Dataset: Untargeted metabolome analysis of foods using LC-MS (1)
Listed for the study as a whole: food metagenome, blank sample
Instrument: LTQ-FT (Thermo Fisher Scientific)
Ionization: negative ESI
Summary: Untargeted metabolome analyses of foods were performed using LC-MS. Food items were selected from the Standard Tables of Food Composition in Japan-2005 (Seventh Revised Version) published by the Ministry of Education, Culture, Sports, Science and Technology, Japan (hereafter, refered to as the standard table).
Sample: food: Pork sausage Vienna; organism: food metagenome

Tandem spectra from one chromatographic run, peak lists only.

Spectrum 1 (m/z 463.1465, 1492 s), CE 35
Large, >25%: 208.0448,345.1381,383.2238,401.3018,403.2231,445.0840. Medium, 5-25%: 317.3115,347.1887,359.2786,363.3011.

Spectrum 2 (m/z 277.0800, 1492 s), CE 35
Large, >25%: 233.1805,260.0305. Medium, 5-25%: 112.9698,162.9027,216.1254,259.0312. Small, <5%: 118.9814,156.0544,169.1194,191.1121.

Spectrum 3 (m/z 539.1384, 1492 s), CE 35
Large, >25%: 281.0824,503.2065,521.3035. Medium, 5-25%: 161.1199,179.2324,323.8242,332.3430,340.8536,450.8981,520.4464.

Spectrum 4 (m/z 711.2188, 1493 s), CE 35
Large, >25%: 502.8188,546.9982,573.8100,638.5375,658.0773,666.0601,668.5117,693.5716,703.4711. Medium, 5-25%: 532.5066.

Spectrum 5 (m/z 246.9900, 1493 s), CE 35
Large, >25%: 203.0139. Medium, 5-25%: 120.9116.

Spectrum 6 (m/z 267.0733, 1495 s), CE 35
Large, >25%: 134.9982. Small, <5%: 223.1787.

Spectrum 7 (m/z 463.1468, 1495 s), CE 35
Large, >25%: 345.1437,347.2083,363.2572,383.2148,403.1871,445.2498. Medium, 5-25%: 154.0761,317.0647,372.9768,401.2477.

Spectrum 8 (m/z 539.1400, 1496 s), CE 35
Large, >25%: 442.9915,493.0900,501.0523,503.2620,521.1414. Medium, 5-25%: 280.7513,308.0099,383.2720,407.8525,425.2890.

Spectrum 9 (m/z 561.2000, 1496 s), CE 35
Large, >25%: 430.1696,476.0690,500.4667,517.3846,542.4116,552.1662. Medium, 5-25%: 446.0035,487.9505,513.2700,524.8809.

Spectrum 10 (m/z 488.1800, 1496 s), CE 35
Large, >25%: 308.1891. Medium, 5-25%: 185.9932,290.2073,306.2259,398.1813,470.2519. Small, <5%: 193.9140,305.2369,359.2873,470.8827.

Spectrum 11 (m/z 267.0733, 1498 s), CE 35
Large, >25%: 135.0414. Small, <5%: 248.9863.

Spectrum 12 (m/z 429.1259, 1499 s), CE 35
Large, >25%: 135.0279,383.2739,385.1872. Medium, 5-25%: 293.1542,339.1070,393.1541,411.2572. Small, <5%: 311.1739,327.1438,395.1246.

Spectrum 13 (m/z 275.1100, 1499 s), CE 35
Large, >25%: 154.0608. Medium, 5-25%: 208.1855,228.9409. Small, <5%: 146.0414,164.0718,213.0623,257.0775,258.0377.

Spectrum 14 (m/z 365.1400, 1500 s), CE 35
Large, >25%: 245.1759. Small, <5%: 267.2227,347.0644.

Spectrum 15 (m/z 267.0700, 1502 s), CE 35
Large, >25%: 134.9120. Small, <5%: 221.0767,231.0576,249.0672.

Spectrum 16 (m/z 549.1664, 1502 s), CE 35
Large, >25%: 503.2139. Medium, 5-25%: 221.0012,340.9514,425.0804,504.2711,505.1626,518.7365,531.2380,539.5536. Small, <5%: 442.8801.

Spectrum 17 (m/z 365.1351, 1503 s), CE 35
Large, >25%: 245.0869. Small, <5%: 347.2627.

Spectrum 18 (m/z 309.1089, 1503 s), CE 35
Large, >25%: 291.1778. Medium, 5-25%: 180.0204.

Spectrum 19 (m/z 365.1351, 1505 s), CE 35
Large, >25%: 245.0876. Small, <5%: 275.0955,346.9813.

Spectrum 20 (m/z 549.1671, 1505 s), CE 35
Large, >25%: 503.0613. Medium, 5-25%: 341.0821,364.3472,443.0353,445.1482,453.0937,458.8544,516.4467,531.3094. Small, <5%: 442.0284.

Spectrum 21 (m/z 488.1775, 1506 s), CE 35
Large, >25%: 308.1792. Medium, 5-25%: 186.1103,290.2607,442.0252,469.8150. Small, <5%: 228.1008,248.0594,255.0606,306.1965,470.8625.

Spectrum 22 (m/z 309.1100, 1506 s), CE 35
Large, >25%: 291.1004. Small, <5%: 180.0704,265.1122.

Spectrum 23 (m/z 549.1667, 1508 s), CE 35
Large, >25%: 503.0628. Medium, 5-25%: 272.2784,341.2238,429.2849,484.8913,504.8331,518.4078,525.5352,530.5332,531.1686.

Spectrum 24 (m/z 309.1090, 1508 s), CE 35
Large, >25%: 291.1498. Small, <5%: 128.0468,180.0766.

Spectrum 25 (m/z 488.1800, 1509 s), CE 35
Large, >25%: 308.1049. Medium, 5-25%: 186.2276,290.1050. Small, <5%: 235.9625,248.1053,272.3089,301.0675,306.2490,420.1091,470.1655.

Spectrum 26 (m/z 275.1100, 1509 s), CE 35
Large, >25%: 154.0419. Medium, 5-25%: 137.9748,208.0761,229.0035,257.1759. Small, <5%: 146.0858,164.1259,190.0820.

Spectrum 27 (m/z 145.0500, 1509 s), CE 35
Large, >25%: 100.9836,126.8943. Medium, 5-25%: 98.8932. Small, <5%: 70.9326,72.9955,82.9274,116.8820.

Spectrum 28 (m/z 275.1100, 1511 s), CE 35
Large, >25%: 153.9873. Medium, 5-25%: 208.0588,229.0597,257.0502. Small, <5%: 137.0365,145.0732,145.9784,164.1387,230.9465,241.2263.

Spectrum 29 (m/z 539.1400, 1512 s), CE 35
Large, >25%: 272.3072,503.3578. Medium, 5-25%: 178.9438,281.0392,328.1338,383.3290,442.3080,493.2411,495.2360,521.3218.

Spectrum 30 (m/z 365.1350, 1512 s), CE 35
Large, >25%: 245.1212,246.1284,348.3643. Medium, 5-25%: 310.2498,322.0358. Small, <5%: 228.1034,251.2566,268.1819,331.1505,338.7654.
